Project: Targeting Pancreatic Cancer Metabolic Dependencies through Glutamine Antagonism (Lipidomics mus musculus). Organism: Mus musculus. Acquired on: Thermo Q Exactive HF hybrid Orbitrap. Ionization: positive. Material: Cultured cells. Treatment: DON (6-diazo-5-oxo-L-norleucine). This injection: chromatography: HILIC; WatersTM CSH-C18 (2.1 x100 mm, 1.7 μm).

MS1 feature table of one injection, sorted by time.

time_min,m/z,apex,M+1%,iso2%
12.06,786.503,1.7e4,-,-
12.09,764.522,6.9e4,45,22
12.09,738.540,4.6e4,42,-
12.09,740.522,1.8e4,59,-
12.13,814.572,3.8e4,47,-
12.15,532.469,7.4e4,39,-
12.15,492.477,4.8e4,51,-
12.15,510.487,4.5e4,38,-
12.15,568.541,3.4e4,42,-
12.17,906.606,2.0e5,60,16
12.17,804.550,1.6e5,46,14
12.17,911.561,1.1e5,53,14
12.17,889.579,6.2e4,60,17
12.17,933.543,5.7e4,56,21
12.17,591.534,2.5e4,34,-
12.17,873.546,2.3e4,35,-
12.17,851.564,1.5e4,-,-
12.20,629.550,9.6e4,52,10
12.20,868.590,3.2e4,60,-
12.20,889.529,2.9e4,67,-
12.22,746.533,1.8e4,-,-
12.24,722.512,2.1e5,41,10
12.24,742.574,8.0e4,-,-
12.24,744.493,4.6e4,55,-
12.24,766.474,2.7e4,52,-
12.26,796.584,1.8e4,-,-
12.26,866.626,1.7e4,62,-
12.28,726.540,2.4e4,70,-
12.28,823.569,1.7e4,-,-
12.30,900.499,6.5e4,60,-
12.30,788.576,6.4e4,52,-
12.30,743.577,4.0e4,30,-
12.30,409.382,3.5e4,-,-
12.30,444.419,3.2e4,33,-
12.30,767.542,2.9e4,79,-
12.30,856.537,2.8e4,-,-
12.30,757.570,2.2e4,-,-
12.30,758.196,1.6e4,-,-
12.32,796.524,9.0e4,57,-
12.32,838.509,8.3e4,-,-
12.32,816.622,8.2e4,57,19
12.32,862.554,7.8e4,52,17
12.32,781.052,6.1e4,-,-
12.32,878.518,5.6e4,36,-
12.32,535.883,4.5e4,-,-
12.32,533.884,4.3e4,-,-
12.32,538.881,3.4e4,-,-
12.32,923.485,3.2e4,-,-
12.32,810.524,3.0e4,-,-
12.32,881.501,2.6e4,37,-
12.32,427.393,2.1e4,43,-
12.32,947.531,1.7e4,-,-
12.32,985.479,1.6e4,-,-
12.32,894.005,1.4e4,-,-
12.35,788.543,1.0e5,47,-
12.35,740.559,4.9e4,38,-
12.35,857.540,2.5e4,-,-
12.35,950.505,2.4e4,84,-
12.35,770.060,1.9e4,-,-
12.35,832.573,1.8e4,-,-
12.35,944.556,1.6e4,58,-
12.37,614.586,1.9e4,42,-
12.39,880.590,3.7e4,47,-
12.41,790.537,1.4e5,52,16
12.41,812.519,3.6e4,56,-
12.41,603.534,3.2e4,39,-
12.41,714.543,2.8e4,53,-
12.41,736.526,2.5e4,46,-
12.41,834.501,2.2e4,45,-
12.41,885.546,2.2e4,-,-
12.43,754.574,8.0e4,50,10
12.45,782.570,1.9e4,-,-
12.50,830.566,1.4e5,46,-
12.50,915.544,2.9e4,49,-
12.50,871.566,2.7e4,57,-
12.50,768.589,2.6e4,45,-
12.50,740.522,2.6e4,-,-
12.52,814.558,5.5e4,56,21
12.52,849.584,4.9e4,45,-
12.52,836.539,4.7e4,37,-
12.52,840.516,3.7e4,30,-
12.52,589.555,2.8e4,40,-
12.52,866.611,1.7e4,49,-
12.52,893.549,1.6e4,-,-
12.52,852.503,1.5e4,45,-
12.54,730.574,8.1e4,57,-
12.54,776.543,7.6e4,54,-
12.54,798.525,2.9e4,52,-
12.54,874.484,2.7e4,57,-
12.54,717.590,1.6e4,-,-
12.56,748.527,3.3e4,46,-
12.56,770.509,2.8e4,55,-
12.56,917.549,1.6e4,63,-
12.58,895.567,3.3e4,49,-
12.58,890.611,2.4e4,65,-
12.58,897.527,1.9e4,-,-
12.60,790.574,2.1e5,53,-
12.60,873.585,5.3e4,55,19
12.60,847.520,3.6e4,38,-
12.60,613.555,3.0e4,40,-
12.63,720.553,1.3e5,50,-
12.63,812.550,1.1e5,34,-
12.63,825.540,3.4e4,45,-
12.63,785.530,3.4e4,42,31
12.63,742.535,2.5e4,-,-
12.63,743.546,2.4e4,54,-
12.63,803.558,2.4e4,41,-
12.63,816.621,2.2e4,-,-
12.65,558.485,2.1e5,37,8
12.65,834.600,1.7e5,51,17
12.65,536.503,1.7e5,34,6
12.65,518.493,1.2e5,34,-
12.65,594.556,1.1e5,39,-
12.65,856.582,2.6e4,47,-
12.65,574.459,2.0e4,57,-
12.65,802.557,1.5e4,-,-
12.65,870.508,1.5e4,58,-
12.67,766.574,1.5e4,62,-
12.69,692.523,4.1e4,41,-
12.69,738.527,2.1e4,-,-
12.71,700.572,2.1e5,43,11
12.71,780.589,7.6e4,50,12
12.71,682.561,3.6e4,47,-
12.73,770.530,2.5e4,45,-
12.76,748.548,9.7e4,47,7
12.76,740.559,3.8e4,42,-
12.78,924.269,6.1e4,79,71
12.78,966.296,3.3e4,77,51
12.78,965.296,3.0e4,-,-
12.80,704.559,1.7e5,40,10
12.80,792.610,9.1e4,47,11
12.80,712.488,2.4e4,51,-
12.80,792.512,1.7e4,-,-
12.82,781.554,1.8e5,24,4
12.82,690.507,1.1e5,39,-
12.82,865.528,9.5e4,43,-
12.82,768.491,2.6e4,61,-
12.82,878.518,1.7e4,-,-
12.84,724.527,2.2e5,45,13
12.84,746.509,5.5e4,44,-
12.84,736.585,2.3e4,48,-
12.84,806.605,2.0e4,44,-
12.84,710.511,1.5e4,54,-
12.89,742.574,2.2e5,44,-
12.91,816.589,6.9e4,52,17
12.93,738.541,3.5e4,51,-
12.95,784.486,3.4e4,60,-
12.95,774.564,3.1e4,41,-
12.97,762.504,7.3e4,45,-
12.97,770.570,4.3e4,51,14
12.97,718.539,4.2e4,53,-
12.97,723.493,1.9e4,-,-
12.99,806.566,2.0e5,56,-
12.99,891.544,5.2e4,61,16
12.99,603.534,1.6e4,-,-
13.02,750.543,1.4e5,47,13
13.02,730.574,9.9e4,43,15
13.02,712.525,8.5e4,42,-
13.02,772.525,3.3e4,49,-
13.02,818.626,2.1e4,50,-
13.02,355.148,2.0e4,-,-
13.02,864.525,1.8e4,-,-
13.02,794.506,1.8e4,51,-
13.04,717.590,1.2e5,44,9
13.04,766.574,2.5e4,-,-
13.04,536.503,2.3e4,-,-
13.04,937.577,2.1e4,66,-
13.04,518.492,1.9e4,-,-
13.06,842.625,6.0e4,52,-
13.06,787.594,3.9e4,-,-
13.06,558.485,3.9e4,34,-
13.06,932.621,3.6e4,52,-
13.06,739.572,3.0e4,48,-
13.06,594.556,2.0e4,-,-
13.06,864.608,1.7e4,-,-
13.06,655.566,1.6e4,-,-
13.08,768.589,1.9e5,57,14
13.08,738.504,1.8e5,43,-
13.08,760.486,7.3e4,46,-
13.08,810.600,5.4e4,48,-
13.08,845.463,2.6e4,49,-
13.08,790.571,2.5e4,-,-
13.08,575.503,1.7e4,-,-
13.08,822.540,1.6e4,-,-
13.10,814.571,1.9e5,46,15
13.10,1018.520,6.2e4,55,-
13.10,927.526,4.2e4,41,-
13.10,1053.492,2.1e4,-,-
13.10,899.549,1.8e4,-,-
13.10,991.501,1.6e4,-,-
13.10,1031.511,1.5e4,-,-
13.10,554.477,1.5e4,-,-
13.12,700.527,1.6e4,-,-
13.12,827.513,1.5e4,-,-
13.14,537.878,1.8e5,13,-
13.14,742.535,6.1e4,40,-
13.14,533.884,5.5e4,-,-
13.14,754.535,3.6e4,63,-
13.14,535.883,3.5e4,-,-
13.14,383.263,1.8e4,-,-
13.14,593.905,1.5e4,-,-
13.16,796.584,7.2e4,54,12
13.16,597.936,6.6e4,-,-
13.16,555.889,5.2e4,-,-
13.16,868.641,4.1e4,54,-
13.16,578.905,2.5e4,-,-
13.16,698.512,1.8e4,-,-
13.19,810.501,1.2e5,40,15
13.19,792.610,8.0e4,42,-
13.19,895.479,4.2e4,45,-
13.19,830.566,3.4e4,56,-
13.19,361.234,2.6e4,-,-
13.19,814.593,1.9e4,-,-
13.19,765.559,1.8e4,-,-
13.19,908.468,1.5e4,-,-
13.21,512.503,5.7e4,30,-
13.21,834.599,5.5e4,52,-
13.23,712.527,5.6e4,38,-
13.23,534.485,5.1e4,-,-
13.23,570.556,2.2e4,-,-
13.25,840.589,1.6e5,58,13
13.25,792.553,5.3e4,58,-
13.25,823.517,3.2e4,-,-
13.25,862.555,2.9e4,-,-
13.25,925.564,2.4e4,-,-
13.25,388.341,1.5e4,-,-
13.27,859.565,1.7e4,-,-
13.27,945.549,1.7e4,-,-
13.29,811.665,1.7e5,45,-
13.29,791.568,9.9e4,-,-
13.29,833.553,7.3e4,46,-
13.29,799.517,6.1e4,49,-
13.29,857.598,4.7e4,50,-
13.29,762.599,4.5e4,56,-
13.29,895.542,3.1e4,-,-
13.29,851.580,2.5e4,-,-
13.29,774.610,2.4e4,-,-
13.29,462.288,1.6e4,-,-
13.32,792.490,1.4e5,51,-
13.32,704.558,1.2e5,45,-
13.32,750.611,8.7e4,29,-
13.32,730.514,3.9e4,-,-
13.32,824.626,3.7e4,-,-
13.32,877.468,3.7e4,-,-
13.32,842.637,3.3e4,-,-
13.32,796.543,2.7e4,-,-
13.32,780.589,2.6e4,-,-
13.34,853.528,8.8e4,44,15
13.34,891.543,5.1e4,72,-
13.34,804.621,4.2e4,43,-
13.34,850.553,1.8e4,-,-
13.34,520.435,1.7e4,-,-
13.36,1029.492,2.0e4,-,-
13.36,422.337,1.5e4,-,-
13.38,814.571,1.1e5,50,-
13.38,730.573,8.9e4,53,-
13.38,994.519,6.9e4,57,-
13.38,736.584,4.5e4,-,-
13.38,612.163,2.2e4,-,-
13.38,967.501,2.2e4,-,-
13.38,899.548,1.6e4,-,-
13.40,698.511,7.7e4,48,-
13.40,438.378,2.6e4,-,-
13.40,788.615,2.4e4,46,-
13.40,434.311,1.8e4,-,-
13.40,778.537,1.7e4,-,-
13.43,744.580,2.7e4,-,-
13.43,356.290,1.7e4,-,-
13.43,875.599,1.6e4,-,-
13.43,520.311,1.5e4,-,-
13.43,580.493,1.4e4,-,-
13.45,796.524,1.2e5,49,44
13.45,796.584,1.0e5,57,-
13.45,818.506,5.5e4,55,-
13.45,560.500,3.7e4,-,-
13.45,917.559,3.6e4,-,-
13.45,920.620,3.1e4,-,-
13.45,786.500,2.4e4,-,-
13.45,763.438,1.6e4,-,-
13.47,724.568,2.2e5,34,-
13.47,832.581,1.4e5,54,-
13.47,879.544,8.0e4,35,-
13.47,546.485,7.8e4,-,-
13.47,524.503,7.1e4,-,-
13.47,538.518,6.7e4,40,-
13.47,506.492,6.7e4,-,-
13.47,756.589,5.8e4,-,-
13.47,883.492,2.6e4,-,-
13.47,596.572,2.4e4,-,-
13.47,455.311,1.9e4,-,-
13.47,860.504,1.7e4,-,-
13.49,742.537,1.9e5,48,10
13.49,818.604,1.7e5,46,-
13.49,825.533,1.7e5,52,13
13.49,702.588,1.3e5,-,-
13.49,822.600,6.8e4,-,-
13.49,780.610,6.4e4,-,-
13.49,582.556,6.4e4,-,-
13.49,741.058,5.9e4,-,-
13.49,822.559,4.4e4,47,-
13.49,816.541,3.1e4,-,-
13.49,840.587,2.5e4,61,-
13.49,360.362,2.2e4,-,-
13.51,756.529,1.1e5,46,-
13.51,830.637,8.9e4,-,-
13.51,1508.124,7.7e4,-,-
13.51,919.499,5.6e4,-,-
13.51,828.506,4.6e4,-,-
13.51,774.611,4.3e4,-,-
13.51,856.503,4.2e4,-,-
13.51,540.316,3.7e4,-,-
13.51,800.512,3.7e4,-,-
13.51,420.278,3.2e4,-,-
13.51,868.653,2.9e4,-,-
13.51,718.918,2.8e4,-,-
13.51,758.483,2.6e4,50,-
13.51,526.430,2.6e4,-,-
13.51,430.388,2.3e4,-,-
13.51,468.389,1.9e4,-,-
13.51,910.511,1.8e4,-,-
13.51,560.949,1.6e4,-,-
13.51,522.117,1.6e4,-,-
13.51,436.341,1.5e4,-,-
13.54,766.538,1.8e5,58,-
13.54,762.600,7.3e4,62,-
13.54,1235.842,6.5e4,-,-
13.54,838.556,4.5e4,53,-
13.54,630.509,2.5e4,-,-
13.54,754.537,2.1e4,-,-
13.54,388.253,2.0e4,-,-
13.54,369.238,1.9e4,-,-
13.54,478.372,1.7e4,-,-
13.54,399.250,1.4e4,-,-
13.57,802.642,1.5e5,58,-
13.57,875.548,9.1e4,-,-
13.57,806.545,8.4e4,42,-
13.57,764.556,6.2e4,70,-
13.57,704.558,5.9e4,-,-
13.57,748.575,4.8e4,-,-
13.57,788.520,3.1e4,-,-
13.57,406.279,2.0e4,-,-
13.57,570.456,1.9e4,-,-
13.57,569.383,1.8e4,-,-
13.57,849.534,1.8e4,-,-
13.57,504.352,1.6e4,-,-
13.59,747.599,1.3e5,14,-
13.59,782.545,5.8e4,32,-
13.59,435.367,4.6e4,-,-
13.59,373.321,2.0e4,-,-
13.59,547.400,1.8e4,-,-
13.59,628.194,1.8e4,-,-
13.62,901.564,1.2e5,54,-
13.62,820.521,1.0e5,77,-
13.62,832.560,7.5e4,41,-
13.62,874.545,3.5e4,-,-
13.62,414.269,3.5e4,-,-
13.62,898.588,3.2e4,-,-
13.62,517.424,2.5e4,-,-
13.62,779.073,2.5e4,-,-
13.62,462.361,2.3e4,-,-
13.62,580.493,2.3e4,-,-
13.62,556.529,2.2e4,-,-
13.62,556.384,2.1e4,-,-
13.62,463.130,1.9e4,-,-
13.62,405.347,1.5e4,-,-
13.64,711.566,1.7e5,-,-
13.64,419.275,1.1e5,-,-
13.64,425.287,4.5e4,-,-
13.64,479.326,3.5e4,-,-
13.64,457.349,3.0e4,-,-
13.64,380.279,2.2e4,-,-
13.64,358.243,1.8e4,-,-
13.64,416.214,1.6e4,-,-
13.66,742.537,1.9e5,46,-
13.66,696.493,1.6e5,40,-
13.66,734.569,9.6e4,-,-
13.66,878.673,5.6e4,-,-
13.66,764.519,5.3e4,40,-
13.66,806.625,3.3e4,68,-
13.66,441.297,3.2e4,-,-
13.66,882.602,2.5e4,-,-
13.66,378.248,2.4e4,-,-
13.66,656.524,2.1e4,-,-
13.68,853.468,8.3e4,-,-
13.68,421.335,8.1e4,-,-
13.68,704.522,7.8e4,34,-
13.68,552.196,5.3e4,-,-
13.68,434.310,2.6e4,-,-
13.68,520.435,2.1e4,-,-
13.68,372.100,2.0e4,-,-
13.68,575.477,2.0e4,-,-
13.68,452.394,1.6e4,-,-
13.68,581.342,1.5e4,-,-
13.68,465.318,1.5e4,-,-
13.70,856.581,1.4e5,-,-
13.70,806.565,1.1e5,60,-
13.70,678.543,2.7e4,-,-
13.70,754.065,2.2e4,-,-
13.70,497.456,2.1e4,-,-
13.70,842.637,2.0e4,-,-
